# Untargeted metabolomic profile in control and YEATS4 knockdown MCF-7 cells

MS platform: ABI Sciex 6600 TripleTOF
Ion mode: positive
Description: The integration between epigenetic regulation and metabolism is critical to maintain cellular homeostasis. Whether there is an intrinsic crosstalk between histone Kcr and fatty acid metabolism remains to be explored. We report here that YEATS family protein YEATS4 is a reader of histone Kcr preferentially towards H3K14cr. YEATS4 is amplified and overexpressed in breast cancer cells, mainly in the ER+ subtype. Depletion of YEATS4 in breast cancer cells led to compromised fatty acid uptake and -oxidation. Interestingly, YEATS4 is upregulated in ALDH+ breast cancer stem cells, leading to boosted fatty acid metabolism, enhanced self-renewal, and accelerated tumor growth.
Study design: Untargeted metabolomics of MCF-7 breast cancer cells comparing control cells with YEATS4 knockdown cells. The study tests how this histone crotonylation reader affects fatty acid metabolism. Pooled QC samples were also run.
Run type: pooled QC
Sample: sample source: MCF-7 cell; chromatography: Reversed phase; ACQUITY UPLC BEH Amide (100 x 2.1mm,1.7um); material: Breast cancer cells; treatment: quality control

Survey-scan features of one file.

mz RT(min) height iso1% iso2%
521.479 0.75 9.4e4 34 -
523.493 0.75 5.1e4 - -
288.301 0.77 5.4e4 17 -
790.570 0.77 4.4e4 - -
760.615 0.79 1.3e6 - -
746.601 0.79 3.3e5 41 13
756.585 0.79 2.9e5 41 -
744.585 0.79 2.3e5 38 -
754.569 0.79 1.8e5 42 -
794.604 0.79 3.7e4 43 -
318.313 0.79 3.0e4 17 -
276.289 0.79 1.9e4 - -
732.585 0.80 5.6e6 36 8
758.603 0.80 3.6e6 45 -
704.553 0.80 2.6e6 38 30
730.571 0.80 2.3e6 43 -
718.569 0.80 4.2e5 44 -
692.551 0.80 1.4e5 39 9
721.588 0.80 5.6e4 22 6
752.552 0.80 5.3e4 44 -
726.535 0.80 5.0e4 - -
740.553 0.80 3.9e4 38 -
702.534 0.80 3.9e4 65 -
728.552 0.80 3.9e4 44 -
690.534 0.80 2.8e4 39 -
770.600 0.80 2.5e4 48 -
775.636 0.80 2.0e4 - -
789.644 0.80 1.9e4 - -
678.536 0.81 6.1e5 35 8
676.517 0.81 3.4e4 43 -
742.567 0.81 1.8e4 50 -
820.618 0.81 1.6e4 - -
761.619 0.82 4.1e5 21 5
791.573 0.82 2.2e4 - -
765.557 0.82 2.1e4 - -
123.059 0.84 1.2e6 5 -
80.052 0.84 3.8e4 5 -
300.300 0.84 2.1e4 27 -
282.289 0.85 2.5e4 21 2
195.129 0.86 1.6e4 12 -
239.157 0.93 3.7e4 15 -
283.185 1.01 2.2e4 16 3
274.285 1.12 1.5e5 16 2
130.090 1.20 2.8e4 7 -
298.108 1.32 5.7e4 15 -
717.555 1.42 2.2e4 - -
716.553 1.48 5.1e4 - -
732.587 1.53 4.2e6 37 10
730.571 1.53 1.7e6 44 -
718.570 1.57 4.1e5 36 25
702.536 1.63 4.3e4 - -
688.520 1.63 3.5e4 51 -
704.555 1.66 2.9e6 35 -
726.535 1.66 2.7e4 48 -
703.539 1.66 1.7e4 - -
706.567 1.67 9.4e5 32 6
690.536 1.67 3.4e4 38 -
298.108 1.69 7.4e4 14 6
692.553 1.71 1.9e5 36 8
150.060 1.71 5.5e4 - -
678.537 1.75 1.4e6 33 7
676.519 1.76 5.6e4 42 -
168.071 1.76 2.7e4 10 12
700.518 1.77 1.8e4 46 -
136.066 1.79 2.6e4 8 -
149.027 1.80 1.6e4 - -
650.502 1.81 1.7e4 39 11
776.613 1.91 1.5e4 45 -
244.200 1.93 2.0e4 13 -
226.188 1.94 7.0e4 15 2
884.654 2.03 2.4e4 46 -
832.622 2.06 1.5e5 53 -
860.653 2.06 1.9e4 64 -
167.098 2.06 1.6e4 - -
808.622 2.07 6.8e5 42 21
862.669 2.07 1.2e5 49 23
830.601 2.07 1.5e4 53 -
806.605 2.08 3.4e5 45 -
834.636 2.08 1.4e5 45 -
836.652 2.08 9.6e4 42 17
804.588 2.08 5.7e4 46 -
794.603 2.08 2.4e4 46 -
796.618 2.08 2.3e4 41 -
782.604 2.09 7.0e5 42 -
780.587 2.10 3.6e5 43 -
778.571 2.10 5.0e4 49 -
812.647 2.10 3.7e4 44 -
230.256 2.10 2.9e4 15 -
814.666 2.10 2.6e4 46 14
786.636 2.11 1.5e6 38 9
784.619 2.11 5.5e5 42 -
790.571 2.11 4.4e4 56 -
792.587 2.11 2.8e4 46 -
772.620 2.12 1.8e5 45 -
766.571 2.12 1.5e5 47 -
770.601 2.12 2.5e4 47 -
764.556 2.13 5.9e4 48 -
758.605 2.14 4.1e6 43 -
760.616 2.14 1.9e6 36 7
746.600 2.14 3.9e5 42 12
